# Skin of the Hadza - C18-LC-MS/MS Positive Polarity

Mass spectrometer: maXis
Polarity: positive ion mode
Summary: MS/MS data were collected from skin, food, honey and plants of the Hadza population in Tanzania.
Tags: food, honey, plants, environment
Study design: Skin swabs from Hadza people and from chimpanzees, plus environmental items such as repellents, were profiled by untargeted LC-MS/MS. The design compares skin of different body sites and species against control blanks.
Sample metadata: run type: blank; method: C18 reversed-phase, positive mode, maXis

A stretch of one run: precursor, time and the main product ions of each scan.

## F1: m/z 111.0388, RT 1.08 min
#peak_mz,Relative
87.002,305
88.024,684
89.026,384
91.026,266
96.012,486
97.029,661
98.985,288
99.011,1000
100.050,294
108.014,316

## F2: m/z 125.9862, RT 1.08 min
#peak_mz,Relative
84.960,1000
116.979,1000

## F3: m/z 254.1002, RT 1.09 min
#peak_mz,Relative
87.042,430
169.937,526
172.101,509
188.002,368
200.923,377
212.017,404
213.011,430
226.034,456
227.042,474
239.155,1000

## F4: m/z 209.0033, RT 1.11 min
#peak_mz,Relative
123.084,567
139.976,456
150.964,633
158.000,778
167.016,578
167.976,633
174.107,678
175.095,855
185.983,1000
186.989,467

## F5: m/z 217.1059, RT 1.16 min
#peak_mz,Relative
98.975,621
128.976,678
151.939,713
162.005,529
168.045,552
170.963,851
176.930,609
177.934,1000
186.927,678
192.017,632

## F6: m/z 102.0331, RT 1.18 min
#peak_mz,Relative
79.016,860
84.013,140
85.064,208
88.023,1000
91.026,172
95.047,233
97.028,498
98.028,176
100.030,222
102.035,158

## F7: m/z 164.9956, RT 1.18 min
#peak_mz,Relative
84.960,956
96.960,765
124.955,1000
128.021,765
130.962,765
137.986,809
140.979,868
141.975,794
142.987,794
159.046,779

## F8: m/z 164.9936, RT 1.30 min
#peak_mz,Relative
84.055,410
124.085,1000
139.981,205
142.963,359
142.980,265
144.049,513
147.968,359
149.078,333
153.807,248
160.985,359

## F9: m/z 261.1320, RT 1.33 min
#peak_mz,Relative
143.994,271
162.005,319
172.098,396
201.978,292
203.046,521
219.953,278
220.957,271
221.043,278
222.082,292
261.133,1000

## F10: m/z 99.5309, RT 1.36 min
#peak_mz,Relative
87.006,714
88.020,133
90.006,602
97.028,1000
97.991,551

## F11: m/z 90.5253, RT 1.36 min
#peak_mz,Relative
79.018,94
88.023,1000

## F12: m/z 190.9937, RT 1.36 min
#peak_mz,Relative
95.980,177
116.968,174
126.947,158
130.090,161
138.988,169
139.983,227
144.965,161
166.986,222
167.978,1000
168.973,214

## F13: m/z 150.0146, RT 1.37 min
#peak_mz,Relative
121.033,331
122.026,376
126.932,38
132.002,466
132.079,338
133.002,376
139.977,241
150.016,1000

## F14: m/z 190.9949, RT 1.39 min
#peak_mz,Relative
98.952,260
100.077,161
105.978,122
116.986,152
139.982,171
149.965,150
166.982,124
167.978,1000
168.972,124
174.995,134

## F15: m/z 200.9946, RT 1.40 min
#peak_mz,Relative
116.969,449
131.979,390
158.992,627
159.972,1000
160.972,466
164.990,610
167.979,424
176.968,432
178.989,441
197.920,475

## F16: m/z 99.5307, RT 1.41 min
#peak_mz,Relative
87.004,616
88.007,576
88.020,736
97.029,1000

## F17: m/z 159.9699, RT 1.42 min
#peak_mz,Relative
97.967,365
113.960,678
114.092,619
114.975,390
128.940,458
139.051,415
141.962,1000
142.965,246
147.979,373
159.968,788

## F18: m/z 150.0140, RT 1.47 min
#peak_mz,Relative
84.956,306
89.060,468
122.021,290
130.967,403
132.000,1000
132.038,121
150.014,621

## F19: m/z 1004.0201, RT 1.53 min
#peak_mz,Relative
125.033,78
467.287,130
530.771,100
686.822,91
825.783,80
870.091,85
921.963,82
943.879,104
943.996,1000
945.009,176

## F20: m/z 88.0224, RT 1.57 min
#peak_mz,Relative
86.004,1000

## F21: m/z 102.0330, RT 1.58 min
#peak_mz,Relative
79.017,526
88.023,672
97.029,1000
102.031,172

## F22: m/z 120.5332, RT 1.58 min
#peak_mz,Relative
88.023,556
97.027,1000
97.989,444
101.948,316
102.969,444
104.972,103
106.032,444
109.033,248
113.967,316

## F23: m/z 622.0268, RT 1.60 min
#peak_mz,Relative
287.953,167
291.945,235
373.793,201
385.824,231
394.961,182
414.001,216
475.758,173
475.994,241
567.384,179
622.026,1000

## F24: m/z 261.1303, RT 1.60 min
#peak_mz,Relative
100.072,325
162.010,351
178.996,390
180.022,448
203.992,305
204.038,396
223.943,396
237.198,364
256.948,338
261.128,1000

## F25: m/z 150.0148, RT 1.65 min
#peak_mz,Relative
82.015,479
87.041,531
122.014,615
124.833,1000
128.018,365
130.975,354
131.995,292
140.985,354
141.001,615
150.012,479

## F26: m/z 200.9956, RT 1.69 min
#peak_mz,Relative
97.988,342
115.981,349
135.941,335
140.978,316
158.963,428
158.988,349
159.973,1000
166.959,335
175.005,388
177.983,895

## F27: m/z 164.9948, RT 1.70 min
#peak_mz,Relative
82.027,556
104.984,681
122.974,708
124.086,569
140.988,611
141.980,597
142.021,750
147.977,708
153.053,1000
163.001,833

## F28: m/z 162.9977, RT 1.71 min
#peak_mz,Relative
80.943,231
84.959,353
98.941,314
121.970,410
137.988,301
138.987,256
139.981,1000
140.983,641
143.999,397
160.072,244

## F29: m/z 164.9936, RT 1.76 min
#peak_mz,Relative
82.027,309
85.069,41
96.958,285
124.087,480
125.986,325
140.980,325
141.977,1000
142.975,593
143.992,854
147.970,41

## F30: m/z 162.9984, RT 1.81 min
#peak_mz,Relative
80.945,459
84.959,406
97.028,351
97.109,344
97.989,392
121.907,554
138.985,344
139.984,1000
140.980,331
162.996,351
